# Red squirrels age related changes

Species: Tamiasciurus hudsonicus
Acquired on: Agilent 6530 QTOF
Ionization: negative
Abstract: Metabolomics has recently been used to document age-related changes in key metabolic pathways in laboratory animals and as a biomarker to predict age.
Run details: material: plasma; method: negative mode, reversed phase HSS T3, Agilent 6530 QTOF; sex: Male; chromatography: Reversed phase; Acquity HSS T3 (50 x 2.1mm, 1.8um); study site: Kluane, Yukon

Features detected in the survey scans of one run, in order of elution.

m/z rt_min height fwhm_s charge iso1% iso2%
205.840 0.12 2.1e3 5 - - -
148.949 0.50 5.8e3 3 1 17 55
146.935 0.50 2.4e3 3 - - -
164.928 0.50 2.1e3 16 - - -
197.807 0.50 1.9e3 3 - - -
195.811 0.50 1.7e3 3 - - -
272.958 0.51 4.2e3 2 1 31 -
216.936 0.52 2.8e3 3 - - -
218.936 0.52 1.5e3 3 - - -
281.073 0.53 3.1e3 4 - - -
394.892 0.53 3.1e3 2 - - -
326.904 0.53 1.7e3 3 - - -
170.943 0.53 1.5e3 2 - - -
349.060 0.54 4.6e3 3 - - -
417.048 0.54 4.5e3 3 - - -
674.983 0.54 3.5e3 3 - - -
199.069 0.54 2.9e3 5 - - -
468.897 0.55 9.0e3 3 - - -
522.915 0.55 3.9e3 3 - - -
386.941 0.55 3.1e3 4 - - -
264.934 0.55 2.6e3 3 - - -
96.958 0.56 4.0e3 2 - - -
414.806 0.58 8.5e3 3 - - -
482.793 0.58 8.4e3 2 - - -
598.711 0.58 8.0e3 3 - - -
608.738 0.58 7.3e3 2 - - -
540.753 0.58 6.9e3 2 - - -
480.795 0.58 6.9e3 2 - - -
412.808 0.58 6.3e3 3 - - -
470.766 0.58 5.2e3 3 - - -
542.750 0.58 4.2e3 3 - - -
484.791 0.58 4.2e3 2 - - -
358.844 0.58 4.1e3 3 - - -
416.804 0.58 4.1e3 3 - - -
232.897 0.58 2.7e3 2 - - -
488.740 0.58 2.3e3 3 - - -
556.733 0.58 2.1e3 4 - - -
472.764 0.59 8.7e3 3 - - -
344.821 0.59 8.3e3 3 - - -
588.681 0.59 6.5e3 3 - - -
530.724 0.59 6.3e3 3 - - -
348.815 0.59 5.8e3 3 - - -
474.762 0.59 5.1e3 3 - - -
402.779 0.59 4.1e3 2 - - -
460.739 0.59 3.8e3 2 - - -
650.635 0.59 2.5e3 2 - - -
480.709 0.59 1.5e3 2 - - -
462.736 0.60 7.3e3 2 - - -
338.786 0.60 6.8e3 2 - - -
580.650 0.60 6.8e3 2 - - -
222.050 0.60 6.0e3 2 - - -
578.654 0.60 6.0e3 2 - - -
520.695 0.60 4.9e3 2 - - -
222.869 0.60 4.9e3 2 - - -
582.648 0.60 4.7e3 2 - - -
172.023 0.60 4.0e3 2 - - -
406.774 0.60 3.7e3 2 - - -
524.689 0.60 2.6e3 2 - - -
640.607 0.60 2.3e3 2 - - -
574.611 0.60 2.1e3 2 - - -
296.801 0.60 1.5e3 2 - - -
522.691 0.60 5.1e3 2 - - -
670.661 0.62 2.6e3 3 - - -
730.618 0.62 2.0e3 3 - - -
152.007 0.63 4.4e3 4 - - -
212.020 0.64 5.0e3 4 - - -
102.966 0.64 1.4e3 3 - - -
597.088 0.68 1.7e3 3 - - -
286.044 0.69 4.8e3 4 - - -
169.014 0.69 2.3e3 5 - - -
210.842 0.70 8.0e3 3 - - -
163.056 0.70 7.3e3 3 - - -
266.804 0.70 7.1e3 3 - - -
208.845 0.70 6.1e3 3 - - -
154.880 0.70 4.7e3 3 - - -
326.758 0.70 3.5e3 4 - - -
124.994 0.70 3.1e3 4 - - -
328.757 0.70 2.9e3 4 - - -
287.046 0.70 2.2e3 5 - - -
384.718 0.70 1.7e3 3 - - -
386.715 0.70 1.7e3 4 - - -
116.069 0.71 8.3e3 6 - - -
270.798 0.71 7.5e3 3 - - -
162.838 0.71 7.0e3 12 - - -
342.871 0.71 6.1e3 4 - - -
435.124 0.71 5.0e3 3 - - -
61.989 0.71 4.4e3 3 - - -
57.036 0.71 4.0e3 3 - - -
74.025 0.71 3.4e3 3 - - -
118.050 0.71 2.0e3 6 - - -
238.049 0.71 1.7e3 4 - - -
284.775 0.71 1.4e3 4 - - -
313.017 0.72 8.4e3 3 - - -
87.009 0.72 8.2e3 5 - - -
334.999 0.72 7.5e3 3 - - -
284.911 0.72 6.7e3 3 - - -
340.872 0.72 5.7e3 3 - - -
338.109 0.72 4.6e3 4 - - -
126.904 0.72 3.6e3 4 - - -
62.991 0.72 3.3e3 4 - - -
